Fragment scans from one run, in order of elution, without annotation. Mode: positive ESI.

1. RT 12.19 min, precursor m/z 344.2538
Large [above 15% of base peak]: 213.1559, 185.1629, 86.0979, 72.0825
Small [below 15%]: 327.0769, 327.0552, 303.0608, 267.0827, 231.1679, 168.0619, 132.1035, 98.9861, 55.0574

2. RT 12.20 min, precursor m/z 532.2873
Large [above 15% of base peak]: 532.2843, 419.2020
Small [below 15%]: 271.1813, 245.0920, 203.0739, 158.0821, 130.0678, 115.0833, 70.0700

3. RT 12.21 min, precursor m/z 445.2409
Large [above 15% of base peak]: 341.0185, 341.0016, 326.1772, 185.1083, 158.1079, 147.0609, 86.1007
Small [below 15%]: 298.1979, 298.1808, 196.0787, 73.0494

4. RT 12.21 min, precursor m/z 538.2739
Large [above 15% of base peak]: 538.2767, 520.2528, 502.2576, 502.2372, 484.2463, 454.2370, 417.0493, 323.1410, 295.1353, 283.0531, 282.0461, 281.0542, 264.1163, 246.1099, 213.1588, 213.1194, 149.0459, 148.0672, 147.0621
Small [below 15%]: 401.0037, 229.1398, 228.1008

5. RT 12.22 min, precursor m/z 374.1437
Large [above 15% of base peak]: 358.0572, 269.9996, 253.9677, 178.0736, 151.0741, 120.0843, 119.0521
Small [below 15%]: 284.0516, 283.0452, 269.9759, 269.0110, 116.0671, 98.9852, 87.0469, 73.0468

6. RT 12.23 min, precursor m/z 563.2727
Large [above 15% of base peak]: 229.1539, 178.0848
Small [below 15%]: 307.1290, 279.1281, 70.0636

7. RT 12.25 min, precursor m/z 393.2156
Large [above 15% of base peak]: 330.1751, 262.1288, 245.1185, 235.1077, 217.1035, 187.1035, 149.0271, 143.1193, 120.0798
Small [below 15%]: 212.0939, 129.0713

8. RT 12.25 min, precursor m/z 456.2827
Large [above 15% of base peak]: 341.2229, 229.1652, 229.1522, 228.1381, 211.1147, 183.1064, 86.0982
Small [below 15%]: 326.1792, 323.2102, 200.1480, 200.1344, 194.0833, 155.1246, 141.1122, 141.1022, 98.0245, 70.0685

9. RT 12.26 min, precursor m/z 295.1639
Large [above 15% of base peak]: 194.1262, 120.0799, 74.0622
Small [below 15%]: 217.0534, 194.1160, 121.0658, 103.0513, 70.0670, 55.0583

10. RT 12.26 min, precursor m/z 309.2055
Large [above 15% of base peak]: 265.0927, 247.0855, 219.0916, 206.0825, 167.0560
Small [below 15%]: 265.0997, 218.0833, 205.0797, 120.0849, 109.0606, 99.0427

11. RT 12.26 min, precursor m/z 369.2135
Large [above 15% of base peak]: 210.0900, 182.0921, 110.0722
Small [below 15%]: 151.0167, 151.0033, 93.0443, 83.0619

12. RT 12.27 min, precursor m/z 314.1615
Large [above 15% of base peak]: 235.1031, 201.1205, 129.1019, 120.0790, 84.0827
Small [below 15%]: 235.1156, 218.1378, 172.0585, 130.0609, 103.0551, 86.1015, 85.0870

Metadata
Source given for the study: vinegar
Acquired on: Agilent 5977B,  TripleTOF5600
Material: commercial vinegar
Title: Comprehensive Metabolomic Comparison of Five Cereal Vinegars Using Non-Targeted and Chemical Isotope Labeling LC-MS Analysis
